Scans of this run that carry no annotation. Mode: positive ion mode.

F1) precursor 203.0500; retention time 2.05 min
185.035 100
172.053 52
116.112 43
143.108 42
158.104 39
132.960 30
126.076 25
159.118 13
175.069 13
147.114 5
185.944 5
150.102 5
105.008 4
160.141 4
114.114 4

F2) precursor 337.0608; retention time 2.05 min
203.055 100
247.121 96
204.004 73
217.072 68
279.107 65
175.059 25
233.060 21
291.100 13
293.140 11
221.071 11
275.095 8
138.141 8
131.989 8
146.037 5
178.026 4
235.063 4
160.067 4
277.047 3

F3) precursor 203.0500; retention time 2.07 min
185.196 100
143.064 69
116.156 44
172.216 42
175.082 31
160.116 14
186.088 8
146.072 7
132.024 6
150.115 6
113.040 6
159.019 5
133.070 4
85.081 4
102.132 4
83.064 3

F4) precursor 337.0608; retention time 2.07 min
203.127 100
247.166 95
204.063 72
217.133 67
279.166 66
175.122 23
233.117 21
293.168 13
291.163 13
221.132 12
132.084 8
138.116 7
275.138 6
146.102 5
178.158 4
160.078 3
277.115 3

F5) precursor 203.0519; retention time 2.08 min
185.109 100
143.086 94
172.128 80
116.079 66
132.896 36
160.089 28
186.158 17
175.119 13
129.128 11
130.127 9
148.092 4
147.171 4
169.122 4
117.057 3
144.002 3
157.145 3
120.105 3

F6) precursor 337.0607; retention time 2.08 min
203.049 100
247.105 90
204.018 69
279.092 66
217.069 65
175.052 21
233.081 19
221.084 13
293.139 12
291.097 12
132.025 7
275.137 7
138.102 7
178.013 4
146.055 4
235.168 3
160.065 3

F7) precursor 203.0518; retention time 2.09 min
143.146 100
185.158 98
158.160 84
172.179 63
126.148 13
175.167 11
160.055 10
131.015 10
171.015 8
161.108 7
113.051 7
147.067 6
188.091 6
186.177 5
146.007 5
132.175 4
144.140 4
105.140 4

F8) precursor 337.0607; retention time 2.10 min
203.109 100
247.126 96
204.046 75
279.149 66
217.095 66
175.074 24
233.083 19
291.118 13
221.124 12
293.159 12
138.125 7
275.111 7
132.066 7
146.098 4
178.037 4
160.077 4
235.128 3

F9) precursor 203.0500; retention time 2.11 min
185.097 100
143.060 80
158.173 52
175.180 29
125.152 28
131.080 18
130.066 15
159.033 14
144.127 13
147.180 12
186.057 10
160.161 9
126.091 8
132.117 8
157.114 8
83.095 7
70.098 7
81.062 6

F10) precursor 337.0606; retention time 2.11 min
203.120 100
247.151 94
204.064 71
279.169 66
217.128 64
175.105 25
233.103 21
291.159 13
221.122 12
293.180 12
132.118 7
275.147 7
138.118 6
146.100 5
235.170 4
178.075 4
160.091 3
277.146 3

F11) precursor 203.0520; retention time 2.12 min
185.086 100
143.180 70
158.067 46
172.103 42
133.153 34
175.139 30
100.116 29
159.932 20
150.050 18
116.100 16
126.057 15
146.125 14
88.088 11
159.118 10
186.213 9
156.998 9
183.223 8
170.991 7

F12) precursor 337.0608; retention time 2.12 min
203.116 100
247.132 91
204.059 70
217.105 68
279.137 63
175.115 22
233.120 21
291.137 16
221.128 13
293.171 13
132.087 8
275.142 7
138.125 7
178.072 5
146.073 5
235.205 4
160.093 4

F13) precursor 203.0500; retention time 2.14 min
143.038 100
185.073 72
158.148 69
116.131 42
175.165 32
125.118 29
133.058 29
172.169 25
126.123 20
188.021 16
115.057 16
170.213 13
171.125 12
159.154 12
111.090 10
132.055 9
131.157 8
157.167 8

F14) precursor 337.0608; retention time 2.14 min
203.079 100
247.131 96
204.029 68
279.153 67
217.077 63
175.067 24
233.091 20
291.131 13
293.146 12
221.119 12
138.123 8
132.034 8
275.126 7
146.048 4
178.024 4
277.119 3
235.206 3

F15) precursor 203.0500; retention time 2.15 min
185.122 100
143.102 72
158.072 19
160.125 17
133.150 17
172.161 17
171.035 15
186.012 13
88.118 12
175.100 9
161.182 9
146.138 8
125.124 8
159.203 7
157.027 6
150.100 6
184.087 4
132.067 4

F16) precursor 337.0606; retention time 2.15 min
203.131 100
247.133 92
204.056 70
217.100 65
279.159 64
175.121 24
233.125 20
291.109 14
221.115 12
293.173 12
132.059 9
138.126 7
275.174 7
178.059 4
146.087 4
160.104 3

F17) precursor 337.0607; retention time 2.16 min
203.124 100
247.131 91
204.047 71
217.093 63
279.141 62
175.078 21
233.105 20
291.093 14
221.120 12
293.124 11
132.050 7
275.166 7
138.082 7
178.069 4
146.054 4
160.109 4
235.114 3

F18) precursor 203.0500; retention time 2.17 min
158.132 100
185.081 94
172.190 92
143.099 67
175.105 29
100.118 29
158.988 26
133.124 23
160.147 15
70.081 14
126.134 13
129.165 13
185.994 11
130.101 10
188.014 10
127.900 8
131.030 7
118.041 7

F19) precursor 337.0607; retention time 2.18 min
203.107 100
247.143 93
204.022 70
279.134 64
217.116 63
175.105 23
233.131 20
291.141 16
293.283 14
221.104 13
138.117 8
275.148 7
132.094 7
146.076 4
178.064 4
235.111 3
319.144 3
160.068 3

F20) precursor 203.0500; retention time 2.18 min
185.136 100
175.069 91
158.073 80
143.082 69
116.134 60
133.105 51
172.021 43
160.118 40
159.079 30
186.198 28
129.055 17
147.072 14
161.168 12
145.007 12
157.056 11
134.071 11
115.054 9
83.061 9

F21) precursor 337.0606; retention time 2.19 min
203.099 100
247.129 91
204.026 68
217.066 63
279.122 63
175.069 22
233.075 22
291.086 16
221.098 12
293.139 11
132.030 7
275.129 7
138.107 6
146.023 4
178.025 4
160.069 3
277.062 3

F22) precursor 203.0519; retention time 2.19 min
185.124 100
143.030 89
172.137 73
116.101 47
160.133 28
158.160 26
175.077 22
159.175 22
188.213 19
126.142 16
131.060 12
146.073 12
173.083 12
183.137 8
118.114 8
171.205 8
156.992 8
161.119 7

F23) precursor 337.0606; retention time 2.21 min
203.119 100
247.130 92
204.044 71
217.108 67
279.173 64
175.090 23
233.125 20
291.105 13
221.111 12
293.183 12
132.072 8
275.148 7
138.094 7
146.070 4
178.074 4
160.080 4
277.057 3

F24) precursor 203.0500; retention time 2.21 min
185.093 100
143.068 80
158.156 55
172.225 53
116.122 43
175.101 35
160.155 23
88.047 21
171.019 19
159.116 18
157.180 13
186.119 10
188.108 9
184.159 9
112.090 8
115.088 7
150.191 7
83.105 7

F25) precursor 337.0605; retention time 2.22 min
203.063 100
247.074 96
203.987 73
279.088 68
217.040 66
175.048 24
233.074 20
291.077 14
293.132 13
221.073 12
132.046 8
138.077 7
275.109 7
146.044 5
178.025 5
235.090 4
160.042 4
319.058 3

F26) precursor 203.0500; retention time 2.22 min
185.084 100
116.128 63
143.045 55
158.016 52
175.098 52
172.225 36
161.142 21
188.231 17
157.105 16
130.995 15
144.155 15
113.149 11
115.102 11
130.091 10
187.163 10
125.131 6
171.092 6
129.148 5

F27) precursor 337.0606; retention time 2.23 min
203.100 100
247.136 92
204.041 70
217.118 66
279.155 65
175.076 23
233.114 20
221.102 13
291.124 13
293.161 12
132.060 7
275.122 7
138.119 7
178.084 4
146.049 4
160.070 3
235.113 3

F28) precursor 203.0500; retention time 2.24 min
143.056 100
158.185 98
172.141 73
185.081 68
175.176 51
160.112 33
159.141 27
113.132 21
128.070 16
171.086 16
118.068 15
140.065 14
129.106 14
161.212 13
157.121 11
133.147 11
150.102 11
146.096 10

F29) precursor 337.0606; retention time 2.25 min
203.089 100
247.091 96
204.029 79
217.093 67
279.128 67
175.088 22
233.094 22
291.100 15
221.089 13
293.134 13
275.164 7
132.032 7
138.069 7
146.037 4
178.027 4
277.108 3
160.085 3
319.126 3

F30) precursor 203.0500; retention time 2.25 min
185.071 100
158.199 86
143.089 79
175.111 59
172.217 42
116.139 39
160.089 32
159.178 21
130.044 21
115.144 20
125.053 18
173.149 17
133.117 17
147.122 14
114.120 12
145.157 11
146.160 11
135.036 10

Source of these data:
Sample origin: Homo sapiens
Acquired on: LTQ Orbitrap Velos (Thermo Scientific)
Material: maternal plasma
Project: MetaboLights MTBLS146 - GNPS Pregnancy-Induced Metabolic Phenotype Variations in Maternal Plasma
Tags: Homo sapiens
